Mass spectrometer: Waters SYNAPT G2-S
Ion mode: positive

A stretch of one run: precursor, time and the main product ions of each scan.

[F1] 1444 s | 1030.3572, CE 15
136.0612:70 159.0641:38 261.1309:40 321.8340:32 330.0601:37 348.0707:30 421.2885:42 421.2962:41 428.0392:346 523.3597:999 524.3657:450 525.3587:65 525.3702:66 526.3611:36 528.0601:30 538.7959:43 539.4525:42 591.0073:26 613.3216:33 646.1807:24 658.0392:37 705.0333:30 705.5568:28 746.8040:34 770.2429:26 787.9155:26 793.4811:26 843.6971:28 845.7534:33 850.3688:25 871.1647:27 920.8820:34 940.2750:41 978.9042:34 1008.8882:26 1030.3613:730

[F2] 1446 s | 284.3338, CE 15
57.8916:35 60.0279:21 64.9605:20 75.9955:15 87.0621:16 89.0988:21 97.9738:25 101.1300:16 112.9174:38 121.9647:14 131.9026:17 134.1235:15 139.9496:38 143.9399:26 145.9148:14 146.1318:20 167.0914:14 168.0468:14 173.0875:18 180.1047:14 225.0253:28 228.0867:17 239.0181:26 241.1618:18 244.2679:16 244.8242:50 257.2656:20 257.8645:29 258.7598:15 268.8200:16 271.2808:16 279.2327:18 281.1223:15 282.0056:14 282.1418:20 284.3324:999

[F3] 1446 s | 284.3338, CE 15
77.0868:28 84.9613:10 144.9848:12 153.0929:9 184.1763:25 193.1348:9 217.0197:8 220.7842:9 227.7517:8 236.1815:15 239.0857:26 250.1721:11 267.2641:14 268.2991:9 269.7035:9 279.9088:11 284.3329:999

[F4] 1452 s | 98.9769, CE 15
50.0381:518 50.9607:571 56.9387:518 57.8926:461 60.9348:347 65.9553:250 68.8956:749 76.9535:268 77.0877:392 82.9441:999 84.9325:283 86.0481:803 88.9680:375 89.8689:392 98.9758:785

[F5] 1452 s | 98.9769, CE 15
59.3141:793 60.2085:764 62.8270:676 71.1483:852 71.7843:441 73.9665:940 86.3587:588 89.8006:999 92.2690:518

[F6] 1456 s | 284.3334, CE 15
52.9460:44 70.9829:37 75.9274:32 88.8911:78 91.9509:78 96.9318:28 105.1182:50 109.0146:32 111.1011:31 112.9749:31 117.1052:61 146.1240:81 148.0457:59 153.0267:51 178.0569:31 180.2207:55 187.9221:28 208.1217:27 210.1487:34 212.1803:46 214.1513:39 218.1593:38 230.1930:43 239.0716:38 240.2293:39 241.7391:46 243.8841:34 250.0945:31 258.3200:30 262.0906:47 262.7350:138 264.1895:42 264.2922:32 275.1590:27 278.9570:27 284.3350:999

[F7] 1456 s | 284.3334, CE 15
50.9895:16 58.9575:10 79.0568:23 95.0870:17 96.0823:13 96.1088:10 100.0913:10 110.0886:10 147.8994:27 155.0831:22 156.1570:14 170.0957:17 171.1143:17 178.1998:17 189.8533:20 203.1535:14 204.0302:16 220.9602:30 223.0318:10 228.9166:24 239.1398:15 253.9286:10 254.0434:17 284.3335:999

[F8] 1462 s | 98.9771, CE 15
54.9675:355 58.0223:488 58.9651:363 63.9946:355 64.9959:422 70.9221:436 71.0902:644 71.8862:529 75.0766:355 76.9580:333 77.9803:999 79.8699:436 88.0358:422 88.9166:866 95.1259:488

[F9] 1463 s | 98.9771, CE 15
56.4944:377 62.8372:380 67.4520:357 70.1219:419 74.4913:999 75.5093:666 80.4619:333 84.0124:371 89.6597:452 91.5252:397

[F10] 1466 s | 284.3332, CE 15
55.0013:35 59.0330:25 69.0042:59 78.1003:53 108.0037:25 108.8947:43 115.9563:32 154.9274:47 159.0453:87 159.2071:26 162.1509:26 162.9328:52 167.0566:49 171.1694:46 175.1395:28 176.9198:30 193.0328:52 198.0740:36 200.9760:38 211.1562:45 211.8197:47 220.0329:60 222.7674:43 227.7502:32 228.0172:28 234.8025:45 238.7526:35 238.9441:28 240.8960:38 241.0485:71 246.8009:38 250.8247:43 259.3029:54 259.7995:38 260.0179:30 284.3350:999

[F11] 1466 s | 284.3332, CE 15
50.9097:33 52.0166:24 64.0042:26 88.9295:17 98.8632:22 118.0676:18 134.0414:33 152.1067:22 167.1036:17 182.0446:31 182.8414:23 191.1621:21 219.2682:17 223.1459:54 226.1417:27 240.2328:19 256.7104:56 267.2339:18 284.3343:999
